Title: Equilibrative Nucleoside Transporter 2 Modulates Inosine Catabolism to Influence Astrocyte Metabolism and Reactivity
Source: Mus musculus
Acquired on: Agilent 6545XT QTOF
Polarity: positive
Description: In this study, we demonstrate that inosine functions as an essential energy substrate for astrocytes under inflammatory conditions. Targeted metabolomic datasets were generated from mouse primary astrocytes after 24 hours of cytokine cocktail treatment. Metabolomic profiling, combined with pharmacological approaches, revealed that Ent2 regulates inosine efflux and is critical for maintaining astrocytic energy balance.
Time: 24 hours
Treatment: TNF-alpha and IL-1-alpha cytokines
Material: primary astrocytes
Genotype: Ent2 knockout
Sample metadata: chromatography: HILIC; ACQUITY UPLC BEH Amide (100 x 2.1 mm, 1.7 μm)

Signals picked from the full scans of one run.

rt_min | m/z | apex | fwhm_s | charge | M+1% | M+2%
0.81 | 654.331 | 1.3e4 | 2 | 1 | 22 | 3
0.81 | 695.357 | 7.2e3 | 2 | 1 | 28 | -
0.81 | 589.325 | 2.5e3 | 2 | 1 | 35 | -
0.82 | 457.303 | 1.5e4 | 2 | - | - | -
0.82 | 371.100 | 5.3e3 | 3 | 1 | 25 | 20
0.82 | 463.129 | 4.8e3 | 2 | 1 | 32 | 20
0.82 | 421.231 | 4.8e3 | 2 | - | - | -
0.82 | 554.174 | 2.9e3 | 3 | 1 | 42 | 36
0.82 | 543.341 | 2.4e3 | 2 | - | - | -
0.82 | 531.273 | 1.7e3 | 3 | 1 | 31 | -
0.83 | 399.251 | 9.5e4 | 2 | 1 | 11 | 1
0.83 | 434.312 | 2.9e4 | 2 | 1 | 17 | -
0.83 | 473.264 | 9.4e3 | 2 | - | - | -
0.83 | 398.241 | 7.7e3 | 2 | - | - | -
0.83 | 223.063 | 3.4e3 | 3 | 1 | 16 | 12
0.83 | 297.082 | 2.5e3 | 3 | 1 | 24 | -
0.84 | 393.287 | 4.0e5 | 2 | 1 | 18 | 1
0.84 | 376.260 | 1.9e5 | 2 | 1 | 14 | 1
0.85 | 415.211 | 5.0e4 | 2 | 1 | 17 | 2
0.85 | 432.237 | 1.6e4 | 2 | 1 | 19 | -
0.85 | 119.086 | 4.9e3 | 3 | 1 | 9 | -
0.85 | 135.081 | 1.7e3 | 3 | - | - | -
0.85 | 368.982 | 2.6e3 | 10 | - | - | -
0.85 | 721.926 | 2.2e3 | 9 | - | - | -
0.85 | 723.923 | 1.7e3 | 9 | - | - | -
0.85 | 288.289 | 1.7e3 | 4 | - | - | -
0.92 | 370.979 | 2.4e3 | 10 | - | - | -
0.93 | 135.016 | 5.8e3 | 19 | - | - | -
0.93 | 432.279 | 2.4e3 | 3 | - | - | -
0.93 | 476.305 | 1.8e3 | 2 | - | - | -
0.94 | 215.125 | 2.9e3 | 5 | - | - | -
0.94 | 388.253 | 2.3e3 | 3 | 1 | 22 | -
0.94 | 124.024 | 2.2e3 | 4 | - | - | -
0.94 | 82.998 | 1.9e3 | 6 | - | - | -
0.94 | 137.013 | 1.7e3 | 18 | - | - | -
0.94 | 344.227 | 1.6e3 | 9 | - | - | -
0.95 | 98.975 | 4.3e3 | 6 | - | - | -
0.97 | 192.160 | 9.2e4 | 12 | - | - | -
0.99 | 157.083 | 4.9e3 | 5 | 1 | 7 | -
0.99 | 261.130 | 2.1e3 | 8 | - | - | -
1.00 | 224.128 | 5.7e3 | 10 | 1 | 10 | -
1.04 | 118.086 | 2.3e3 | 15 | - | - | -
1.05 | 217.104 | 3.2e3 | 11 | - | - | -
1.11 | 181.026 | 4.3e3 | 14 | - | - | -
1.12 | 239.148 | 7.0e3 | 3 | 1 | 7 | -
1.12 | 283.174 | 2.9e3 | 12 | - | - | -
1.12 | 133.086 | 1.9e3 | 3 | - | - | -
1.13 | 312.977 | 6.6e4 | 2 | 1 | 7 | 7
1.13 | 344.018 | 9.9e3 | 3 | 1 | 10 | -
1.13 | 314.991 | 8.3e3 | 3 | - | - | -
1.13 | 195.123 | 5.6e3 | 4 | 1 | 8 | -
1.13 | 89.059 | 4.4e3 | 3 | - | - | -
1.13 | 257.971 | 3.1e3 | 4 | - | - | -
1.13 | 187.053 | 2.7e3 | 3 | - | - | -
1.13 | 157.096 | 2.1e3 | 4 | - | - | -
1.14 | 298.096 | 9.3e3 | 3 | 1 | 12 | -
1.14 | 136.062 | 2.5e3 | 3 | - | - | -
1.15 | 229.009 | 1.7e3 | 6 | - | - | -
1.20 | 122.081 | 1.9e3 | 20 | - | - | -
1.24 | 157.083 | 2.4e4 | 4 | 1 | 5 | -
1.25 | 122.097 | 3.0e5 | 5 | 1 | 5 | -
1.25 | 136.112 | 3.5e4 | 5 | 1 | 7 | -
1.25 | 174.148 | 2.1e4 | 5 | 1 | 7 | 4
1.25 | 108.080 | 3.3e3 | 5 | - | - | -
1.25 | 180.175 | 2.1e3 | 5 | 1 | 18 | -
1.26 | 231.026 | 1.5e6 | 6 | 1 | 9 | 7
1.26 | 199.984 | 5.8e5 | 7 | 1 | 5 | 5
1.26 | 174.004 | 7.9e4 | 6 | 1 | 5 | 5
1.26 | 142.962 | 4.0e4 | 6 | 1 | 4 | 6
1.26 | 253.007 | 3.6e4 | 5 | 1 | 6 | 5
1.26 | 116.016 | 2.8e4 | 6 | - | - | -
1.26 | 116.983 | 1.3e4 | 6 | 1 | 3 | 8
1.26 | 150.128 | 8.1e3 | 5 | 1 | 11 | -
1.26 | 84.974 | 6.2e3 | 7 | - | - | -
1.26 | 164.143 | 3.3e3 | 5 | 1 | 12 | -
1.26 | 114.967 | 2.9e3 | 7 | - | - | -
1.26 | 386.155 | 2.7e3 | 4 | 1 | 27 | -
1.27 | 192.160 | 1.6e5 | 5 | 1 | 6 | 1
1.27 | 156.139 | 1.0e5 | 5 | 1 | 6 | -
1.27 | 142.122 | 2.2e4 | 4 | 1 | 7 | -
1.27 | 116.107 | 2.2e4 | 5 | 1 | 5 | -
1.27 | 58.065 | 8.8e3 | 5 | - | - | -
1.27 | 268.981 | 3.6e3 | 4 | - | - | -
1.27 | 121.089 | 3.3e3 | 4 | - | - | -
1.27 | 124.086 | 1.7e3 | 6 | - | - | -
1.27 | 162.127 | 1.7e3 | 5 | - | - | -
1.27 | 148.111 | 1.6e3 | 5 | - | - | -
1.28 | 98.096 | 3.9e3 | 6 | - | - | -
1.28 | 70.029 | 2.7e3 | 4 | - | - | -
1.28 | 101.070 | 2.4e3 | 4 | - | - | -
1.29 | 138.091 | 2.8e4 | 2 | 1 | 7 | -
1.29 | 130.086 | 3.1e3 | 2 | - | - | -
1.29 | 96.068 | 2.2e3 | 4 | - | - | -
1.29 | 100.075 | 1.6e3 | 5 | - | - | -
1.30 | 239.149 | 1.6e5 | 2 | 1 | 5 | -
1.30 | 283.175 | 7.2e4 | 1 | 1 | 6 | -
1.30 | 388.254 | 5.7e4 | 2 | 1 | 10 | -
1.30 | 344.228 | 5.4e4 | 1 | 1 | 8 | -
1.30 | 432.280 | 4.0e4 | 2 | 1 | 10 | -
1.30 | 327.200 | 2.7e4 | 2 | 1 | 10 | -
